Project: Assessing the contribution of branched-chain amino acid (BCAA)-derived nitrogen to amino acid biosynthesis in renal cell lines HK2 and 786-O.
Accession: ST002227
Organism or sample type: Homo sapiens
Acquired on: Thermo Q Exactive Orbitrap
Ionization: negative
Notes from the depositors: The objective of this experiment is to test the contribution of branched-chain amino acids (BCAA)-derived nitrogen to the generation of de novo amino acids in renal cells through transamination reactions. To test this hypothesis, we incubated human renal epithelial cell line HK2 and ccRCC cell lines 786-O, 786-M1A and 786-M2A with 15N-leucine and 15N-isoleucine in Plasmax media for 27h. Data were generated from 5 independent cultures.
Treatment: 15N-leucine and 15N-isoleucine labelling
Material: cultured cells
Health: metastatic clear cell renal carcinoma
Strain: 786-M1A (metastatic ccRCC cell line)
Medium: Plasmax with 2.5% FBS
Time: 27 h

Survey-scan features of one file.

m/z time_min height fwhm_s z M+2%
149.097 2.08 1.0e5 34 - -
183.100 2.08 6.2e4 10 - -
183.057 2.10 1.8e5 4 - -
353.049 2.12 3.3e5 13 1 -
207.830 2.12 7.9e4 11 - -
213.185 2.12 6.4e4 16 - -
108.996 2.14 3.6e5 10 - -
125.900 2.14 2.5e5 31 - -
113.061 2.14 7.6e4 25 - -
183.102 2.14 6.1e4 14 - -
160.061 2.16 1.2e5 30 - -
219.208 2.16 5.1e4 10 - -
103.999 2.18 5.0e5 11 - -
104.987 2.18 9.2e4 13 - -
158.851 2.18 5.4e4 10 - -
312.011 2.18 5.3e4 14 - -
129.092 2.20 6.1e5 14 - -
301.071 2.20 7.7e4 33 - -
223.798 2.20 6.9e4 5 - -
310.877 2.20 6.4e4 11 - -
155.947 2.20 6.0e4 11 - -
172.954 2.20 5.0e4 13 - -
400.867 2.23 2.0e5 43 - -
110.025 2.23 7.4e4 44 - -
75.006 2.25 1.0e5 11 - -
162.903 2.27 1.1e5 20 - -
244.170 2.27 8.9e4 38 - -
194.049 2.27 6.7e4 8 - -
127.040 2.27 6.3e4 10 - -
310.902 2.27 6.0e4 14 - -
251.148 2.27 4.9e4 30 - -
228.931 2.29 4.9e5 47 - -
186.973 2.29 1.1e5 29 - -
110.975 2.29 5.2e4 9 - -
313.931 2.31 1.3e5 29 - -
312.914 2.31 1.2e5 33 - -
121.066 2.31 7.1e4 15 - -
164.899 2.31 6.6e4 21 - -
377.982 2.31 6.0e4 11 - -
76.970 2.33 1.7e5 8 - -
166.957 2.33 1.4e5 45 - -
219.166 2.33 7.4e4 9 - -
75.015 2.33 7.0e4 13 - -
440.860 2.33 6.9e4 14 - -
219.141 2.33 5.5e4 11 - -
146.966 2.35 3.3e5 25 - -
96.009 2.35 2.1e5 47 - -
115.003 2.35 1.2e5 34 - -
86.025 2.35 8.1e4 14 - -
145.123 2.37 2.3e5 107 - -
219.184 2.37 8.4e4 47 - -
244.905 2.37 6.4e4 29 - -
162.960 2.39 3.3e5 47 - -
221.118 2.39 2.3e5 45 1 -
149.097 2.39 1.2e5 9 - -
334.896 2.41 2.9e5 43 - -
294.903 2.41 2.9e5 40 - -
151.040 2.41 1.5e5 47 - -
198.864 2.41 1.1e5 28 - -
213.186 2.41 7.1e4 23 - -
272.921 2.41 7.0e4 20 - -
350.870 2.41 5.7e4 16 - -
103.076 2.41 5.1e4 15 - -
102.064 2.44 1.9e5 122 - -
219.186 2.44 9.6e4 44 - -
196.025 2.44 5.0e4 13 - -
154.087 2.46 2.8e5 11 - -
93.019 2.46 1.1e5 45 - -
206.949 2.46 1.1e5 51 - -
219.164 2.46 1.0e5 43 - -
307.166 2.46 5.8e4 14 - -
219.208 2.46 5.1e4 6 - -
116.928 2.48 6.4e5 10 - -
196.866 2.48 4.3e5 65 - -
188.939 2.48 2.2e5 53 - -
75.015 2.48 9.9e4 9 - -
311.168 2.48 7.6e4 10 - -
249.781 2.48 7.5e4 28 - -
294.764 2.48 6.8e4 8 - -
130.095 2.48 6.2e4 11 - -
204.913 2.48 5.9e4 9 - -
180.066 2.48 5.9e4 23 - -
337.906 2.48 5.3e4 11 - -
251.780 2.48 5.1e4 9 - -
241.217 2.48 5.0e4 16 - -
249.149 2.50 1.6e5 44 - -
135.081 2.50 1.3e5 45 - -
169.065 2.50 9.2e4 272 - -
140.978 2.50 8.2e4 16 - -
264.160 2.50 6.2e4 6 - -
330.171 2.50 5.5e4 11 - -
152.071 2.50 5.5e4 9 - -
96.985 2.50 5.2e4 20 - -
285.799 2.56 6.1e4 11 - -
220.936 2.56 4.9e4 4 - -
255.233 2.58 6.9e5 33 1 -
116.928 2.58 6.6e5 29 - -
154.087 2.58 6.0e5 9 - -
194.868 2.58 4.8e5 52 - -
116.934 2.58 4.4e5 11 - -
115.040 2.58 4.2e5 11 - -
281.248 2.58 4.1e5 10 1 -
283.264 2.58 3.6e5 5 - -
135.971 2.58 2.5e5 24 - -
260.129 2.58 1.6e5 11 - -
216.830 2.58 1.5e5 64 - -
227.201 2.58 1.4e5 26 - -
205.867 2.58 1.3e5 10 - -
203.868 2.58 1.2e5 11 - -
129.019 2.58 1.1e5 10 - -
524.277 2.58 1.0e5 9 - -
436.283 2.58 9.6e4 4 - -
92.025 2.58 7.0e4 9 - -
199.097 2.58 6.6e4 13 - -
140.071 2.58 6.1e4 4 - -
165.092 2.58 6.0e4 5 - -
307.166 2.58 5.9e4 13 - -
212.834 2.60 3.5e5 62 - -
231.080 2.60 3.2e5 6 - -
125.900 2.60 2.6e5 6 - -
397.197 2.60 1.4e5 7 - -
221.149 2.60 1.4e5 13 - -
238.108 2.60 1.2e5 9 - -
109.029 2.60 7.4e4 9 - -
189.076 2.60 7.4e4 7 - -
108.021 2.60 7.2e4 27 - -
169.123 2.60 5.6e4 14 - -
153.071 2.62 7.7e5 6 - -
203.049 2.62 6.9e5 4 - -
103.040 2.62 6.4e5 6 - -
194.048 2.62 6.1e5 5 - -
267.064 2.62 5.8e5 6 - -
138.086 2.62 5.6e5 4 - -
138.019 2.62 5.5e5 11 - -
85.029 2.62 5.2e5 20 - -
240.103 2.62 4.1e5 5 - -
146.028 2.62 3.2e5 5 - -
223.074 2.62 3.2e5 5 - -
126.061 2.62 2.8e5 4 - -
136.070 2.62 2.7e5 5 - -
134.047 2.62 2.5e5 7 - -
181.070 2.62 2.5e5 5 - -
117.055 2.62 1.7e5 6 - -
178.051 2.62 8.8e4 6 - -
157.050 2.62 8.5e4 10 - -
133.991 2.65 6.5e5 5 - -
245.056 2.65 5.0e5 7 - -
103.999 2.65 4.8e5 20 - -
448.364 2.65 4.2e5 5 - -
411.135 2.65 3.1e5 5 - -
273.083 2.65 2.4e5 5 - -
246.077 2.65 2.2e5 6 - -
272.015 2.65 1.9e5 5 - -
454.317 2.65 1.7e5 5 - -
126.953 2.65 9.2e4 4 - -
233.102 2.65 7.3e4 9 - -
91.996 2.65 5.3e4 9 - -
139.975 2.65 5.1e4 10 - -
129.092 2.67 6.0e5 36 - -
435.024 2.67 2.7e5 9 - -
311.028 2.67 2.2e5 7 - -
356.041 2.67 1.4e5 4 - -
165.071 2.67 9.6e4 5 - -
162.023 2.67 9.0e4 4 - -
137.035 2.67 8.9e4 13 - -
76.970 2.69 1.8e5 19 - -
378.241 2.69 1.4e5 6 - -
416.992 2.69 1.1e5 5 - -
234.157 2.69 1.1e5 240 - -
141.011 2.69 5.7e4 9 - -
113.024 2.69 5.3e4 23 - -
522.956 2.71 5.8e4 4 - -
456.985 2.71 5.1e4 5 - -
131.071 2.71 5.0e4 12 - -
84.009 2.73 3.7e5 27 - -
219.185 2.73 9.3e4 19 - -
143.915 2.73 6.1e4 17 - -
130.931 2.73 4.8e4 8 - -
134.865 2.75 5.7e4 8 - -
146.966 2.77 3.7e5 8 - -
88.040 2.77 1.2e5 8 - -
141.092 2.77 1.1e5 235 - -
424.174 2.77 7.0e4 18 - -
130.095 2.77 5.5e4 93 - -
123.902 2.79 6.9e5 8 - -
189.033 2.81 2.6e5 20 - -
80.917 2.81 1.6e5 24 - -
195.033 2.81 9.7e4 12 - -
116.959 2.81 6.3e4 190 - -
346.049 2.84 9.8e4 18 - -
156.943 2.84 6.7e4 12 - -
155.046 2.84 6.6e4 18 - -
452.013 2.84 5.8e4 16 - -
105.055 2.84 5.7e4 198 - -
321.080 2.84 5.3e4 20 - -
99.081 2.84 5.2e4 89 - -
254.080 2.84 5.1e4 12 - -
218.114 2.86 1.9e5 17 - -
368.031 2.86 1.0e5 17 - -
218.071 2.86 9.8e4 17 - -
218.133 2.86 7.1e4 12 - -
149.060 2.86 6.2e4 211 - -
240.085 2.88 5.0e5 16 1 -
303.081 2.88 2.6e5 16 - -
426.286 2.88 2.5e5 21 1 -
322.077 2.88 2.4e5 16 1 -
300.027 2.88 2.0e5 17 - -
262.067 2.88 1.8e5 16 - -
88.040 2.88 1.7e5 16 - -
219.101 2.88 1.1e5 16 - -
219.164 2.88 9.6e4 237 - -
219.166 2.88 9.5e4 51 - -
470.045 2.88 7.6e4 14 - -
459.196 2.88 6.9e4 12 - -
318.028 2.88 6.7e4 18 - -
94.993 2.88 6.6e4 18 - -
302.059 2.88 5.9e4 10 - -
282.251 2.88 5.0e4 17 - -
473.995 2.88 5.0e4 20 - -
230.139 2.88 4.9e4 9 - -
392.068 2.90 5.4e5 16 1 7
138.019 2.90 5.1e5 9 - -
130.051 2.90 3.0e5 10 - -
298.029 2.90 2.6e5 13 - -
205.832 2.90 2.1e5 177 - -
146.082 2.90 2.0e5 16 - -
132.012 2.90 1.6e5 16 - -
223.798 2.90 7.6e4 33 - -
180.033 2.90 6.6e4 22 - -
123.902 2.92 7.0e5 24 - -
203.834 2.92 2.1e5 169 - -
207.829 2.92 9.6e4 42 - -
144.030 2.92 6.1e4 26 - -
244.985 2.92 5.9e4 9 - -
251.779 2.92 5.8e4 17 - -
219.208 2.92 5.0e4 17 - -
225.795 2.92 5.0e4 29 - -
105.936 2.94 6.8e5 34 - -
218.111 2.94 1.5e5 17 - -
110.976 2.94 1.4e5 17 - -
218.067 2.97 5.2e4 9 - -
219.139 2.99 5.1e4 13 - -
82.954 3.01 2.0e5 7 - -
102.064 3.01 1.7e5 29 - -
121.029 3.03 6.3e5 21 - -
243.080 3.03 1.9e5 16 1 -
190.072 3.03 1.1e5 17 - -
163.061 3.03 1.0e5 77 - -
148.007 3.03 6.8e4 16 - -
84.009 3.05 3.4e5 7 - -
95.980 3.05 3.3e5 84 - -
103.999 3.08 5.0e5 6 - -
166.017 3.08 4.5e5 18 1 5
125.900 3.08 2.7e5 38 - -
80.917 3.08 1.4e5 5 - -
129.092 3.12 5.2e5 8 - -
82.954 3.14 2.7e5 12 - -
134.047 3.14 2.4e5 21 - -
334.896 3.14 2.4e5 43 - -
78.919 3.14 1.4e5 21 - -
167.931 3.14 1.3e5 16 - -
256.919 3.14 7.1e4 14 - -
197.031 3.16 4.5e5 42 1 -
144.975 3.16 3.2e5 194 - -
162.960 3.16 3.1e5 190 - -
216.087 3.16 1.2e5 18 - -
84.951 3.16 9.8e4 17 - -
156.943 3.16 8.3e4 131 - -
94.993 3.16 6.9e4 12 - -
196.028 3.16 6.3e4 18 - -
311.168 3.16 5.5e4 36 - -
328.879 3.16 5.0e4 30 - -
116.928 3.19 4.9e5 50 - -
294.903 3.19 1.9e5 137 - -
80.917 3.19 1.5e5 43 - -
206.949 3.19 1.1e5 187 - -
129.092 3.21 5.6e5 8 - -
103.999 3.21 5.0e5 35 - -
84.009 3.21 3.6e5 9 - -
80.012 3.21 1.8e5 162 - -
160.061 3.23 7.4e5 20 1 -
234.921 3.23 6.9e4 36 - -
268.924 3.23 6.9e4 49 - -
292.891 3.23 6.1e4 26 - -
310.877 3.23 5.2e4 48 - -
128.035 3.25 6.3e5 17 - -
76.970 3.25 2.1e5 6 - -
312.914 3.25 9.6e4 81 - -
343.072 3.25 5.8e4 21 - -
121.029 3.27 6.2e5 20 - -
181.050 3.27 1.2e5 18 - -
288.986 3.27 4.9e4 16 - -
105.936 3.29 6.2e5 24 - -
138.019 3.29 5.0e5 13 - -
94.030 3.29 8.8e4 90 - -
272.921 3.29 5.5e4 121 - -
187.041 3.31 4.4e5 16 1 -
400.867 3.31 1.4e5 42 - -
186.045 3.31 9.7e4 16 - -
211.133 3.31 6.9e4 223 - -
202.072 3.31 6.8e4 12 - -
192.998 3.36 5.0e4 21 - -
228.931 3.38 4.4e5 139 - -
156.963 3.38 1.7e5 17 - -
89.027 3.38 1.1e5 10 - -
180.066 3.38 5.5e4 189 - -
123.902 3.40 6.1e5 5 - -
138.019 3.40 5.4e5 38 - -
115.003 3.40 1.4e5 42 - -
84.009 3.42 3.6e5 10 - -
125.900 3.44 2.3e5 9 - -
94.993 3.44 5.0e4 10 - -
440.860 3.47 5.1e4 36 - -
123.902 3.51 6.3e5 14 - -
208.119 3.51 5.7e4 18 - -
314.930 3.53 5.4e4 70 - -
146.045 3.55 3.0e5 14 - -
94.993 3.55 5.6e4 13 - -
236.953 3.55 5.5e4 26 - -
121.029 3.57 6.1e5 14 - -
129.092 3.57 5.8e5 37 - -
313.931 3.57 3.0e5 72 - -
125.900 3.57 2.5e5 6 - -
76.970 3.57 2.1e5 28 - -
235.953 3.59 4.5e5 68 - -
201.012 3.59 7.8e4 19 - -
101.981 3.59 7.3e4 67 - -
107.934 3.61 3.0e5 22 - -
248.053 3.61 1.3e5 19 - -
306.057 3.61 1.2e5 12 - -
140.010 3.61 9.7e4 17 - -
235.072 3.61 6.1e4 14 - -
249.049 3.64 4.5e5 13 1 -
376.000 3.64 8.5e4 15 - -
244.170 3.64 7.1e4 53 - -
481.964 3.64 6.9e4 15 - -
415.992 3.64 6.8e4 14 - -
84.009 3.66 3.4e5 9 - -
351.132 3.66 2.9e5 12 1 -
102.064 3.66 1.6e5 26 - -
121.029 3.68 6.4e5 8 - -
338.037 3.68 3.8e5 13 - -
204.064 3.68 2.3e5 18 1 -
125.900 3.68 2.0e5 6 - -
147.045 3.68 1.5e5 14 - -
129.019 3.68 7.8e4 143 - -
310.028 3.68 7.2e4 13 - -
303.096 3.68 5.4e4 14 - -
243.062 3.68 4.9e4 13 - -
135.066 3.70 4.7e5 13 1 -
239.040 3.70 5.6e4 15 - -
290.000 3.70 5.4e4 23 - -
146.045 3.72 4.4e5 10 - -
85.029 3.72 3.0e5 43 - -
91.040 3.72 1.3e5 26 - -
215.837 3.72 6.8e4 21 - -
123.902 3.74 7.1e5 13 - -
84.009 3.74 3.2e5 10 - -
93.001 3.74 2.0e5 231 - -
315.096 3.74 8.6e4 17 - -
115.003 3.76 2.0e5 46 - -
88.048 3.76 1.0e5 245 - -
129.038 3.78 3.5e5 10 1 -
125.900 3.78 2.0e5 6 - -
76.970 3.78 1.9e5 6 - -
126.905 3.81 1.2e5 24 - -
190.009 3.81 5.6e4 24 - -
302.000 3.85 2.8e5 23 - -
150.017 3.85 2.1e5 21 - -
167.057 3.85 1.0e5 205 - -
255.981 3.85 6.0e4 21 - -
379.977 3.85 5.7e4 20 - -
129.032 3.87 7.2e5 23 - -
213.012 3.87 2.0e5 23 - -
156.007 3.87 1.0e5 18 - -
112.017 3.87 9.4e4 21 - -
217.082 3.87 6.9e4 19 - -
279.059 3.89 5.6e4 13 - -
295.973 3.89 5.0e4 22 - -
121.029 3.91 6.5e5 21 - -
155.009 3.91 3.8e5 23 - -
222.764 3.91 2.3e5 28 - -
78.919 3.91 1.2e5 32 - -
140.986 3.91 7.1e4 23 - -
199.133 3.91 6.0e4 204 - -
130.087 3.93 5.6e5 8 - -
111.020 3.93 4.0e5 17 - -
84.009 3.93 3.5e5 6 - -
224.762 3.93 1.8e5 35 - -
116.928 3.96 5.1e5 17 - -
180.812 3.96 1.3e5 73 - -
220.766 3.96 9.1e4 35 - -
178.815 3.98 2.7e5 63 - -
176.817 3.98 2.0e5 60 - -
80.917 3.98 1.5e5 26 - -
140.978 4.00 9.4e4 190 - -
177.033 4.00 7.1e4 56 - -
76.970 4.04 2.4e5 13 - -
312.011 4.04 5.8e4 82 - -
138.019 4.06 5.1e5 17 - -
